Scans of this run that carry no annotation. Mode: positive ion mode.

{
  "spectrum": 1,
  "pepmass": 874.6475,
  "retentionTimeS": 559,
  "ions": [[217.017, 433], [680.617, 991], [874.646, 999]]
}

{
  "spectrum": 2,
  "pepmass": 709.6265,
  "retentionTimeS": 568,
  "ions": [[59.063, 320], [369.353, 468], [370.355, 822], [651.208, 103], [667.253, 209], [668.248, 917], [674.599, 53], [674.625, 158], [709.621, 999]]
}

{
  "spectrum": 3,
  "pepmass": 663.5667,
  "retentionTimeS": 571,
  "ions": [[147.115, 31], [161.134, 36], [243.208, 47], [259.241, 32], [277.215, 101], [295.226, 292], [369.350, 999], [495.272, 79], [551.330, 38], [607.392, 57], [663.563, 964]]
}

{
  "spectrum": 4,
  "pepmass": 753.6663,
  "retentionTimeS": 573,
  "ions": [[59.062, 114], [370.365, 8], [392.295, 26], [495.448, 29], [522.452, 30], [570.490, 31], [694.507, 104], [718.688, 24], [753.661, 999]]
}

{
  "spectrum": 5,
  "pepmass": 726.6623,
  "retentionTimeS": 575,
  "ions": [[439.373, 44], [453.389, 78], [467.409, 208], [481.412, 69], [481.429, 184], [495.431, 50], [509.451, 166], [509.473, 36], [523.494, 22], [537.465, 22], [537.481, 78], [685.437, 50], [709.653, 34], [726.665, 999]]
}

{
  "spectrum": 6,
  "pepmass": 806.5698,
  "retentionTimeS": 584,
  "ions": [[59.063, 16], [184.075, 107], [507.443, 7], [508.451, 8], [562.483, 9], [577.521, 7], [623.503, 19], [623.515, 7], [623.527, 15], [747.493, 53], [747.536, 7], [771.646, 8], [789.674, 19], [806.563, 999]]
}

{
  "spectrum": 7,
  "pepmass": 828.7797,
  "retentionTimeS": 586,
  "ions": [[184.074, 188], [531.434, 266], [533.456, 198], [535.466, 143], [543.439, 144], [559.470, 149], [561.490, 210], [571.473, 254], [573.486, 429], [599.501, 177], [810.767, 999], [811.670, 212], [821.667, 148], [828.767, 697]]
}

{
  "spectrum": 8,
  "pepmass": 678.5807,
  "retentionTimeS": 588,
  "ions": [[161.132, 49], [175.155, 32], [215.179, 47], [368.176, 41], [369.350, 999], [604.647, 49], [660.660, 34], [661.549, 216], [661.654, 62]]
}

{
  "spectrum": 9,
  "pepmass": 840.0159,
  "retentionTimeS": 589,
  "ions": [[184.074, 522], [552.498, 517], [573.487, 254], [575.505, 176], [580.508, 221], [600.503, 180], [762.516, 799], [774.523, 510], [780.587, 615], [780.643, 231], [782.555, 205], [792.545, 361], [822.635, 210], [822.716, 999]]
}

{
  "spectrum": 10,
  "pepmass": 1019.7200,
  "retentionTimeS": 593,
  "ions": [[116.968, 67], [195.036, 999], [674.523, 37], [697.518, 30], [825.652, 152], [899.708, 51], [1019.729, 896]]
}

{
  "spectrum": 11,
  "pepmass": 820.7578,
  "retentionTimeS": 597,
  "ions": [[520.443, 409], [521.450, 715], [522.458, 999], [523.462, 974], [546.458, 325], [547.464, 536], [548.474, 524], [549.477, 591], [574.489, 423], [575.493, 622], [577.508, 350], [602.519, 289], [603.524, 450], [803.698, 323]]
}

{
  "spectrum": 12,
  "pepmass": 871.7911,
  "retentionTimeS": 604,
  "ions": [[261.223, 80], [571.472, 186], [572.476, 348], [573.487, 766], [574.489, 999], [575.503, 490], [576.505, 715], [597.488, 347], [598.491, 641], [599.503, 499], [600.506, 813], [602.523, 178], [836.720, 158], [854.729, 994]]
}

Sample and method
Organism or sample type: Homo sapiens
This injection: time: baseline; clinical group: no significant arthralgia, stayed on therapy; material: serum; method: positive mode; treatment: before aromatase inhibitor therapy
Study: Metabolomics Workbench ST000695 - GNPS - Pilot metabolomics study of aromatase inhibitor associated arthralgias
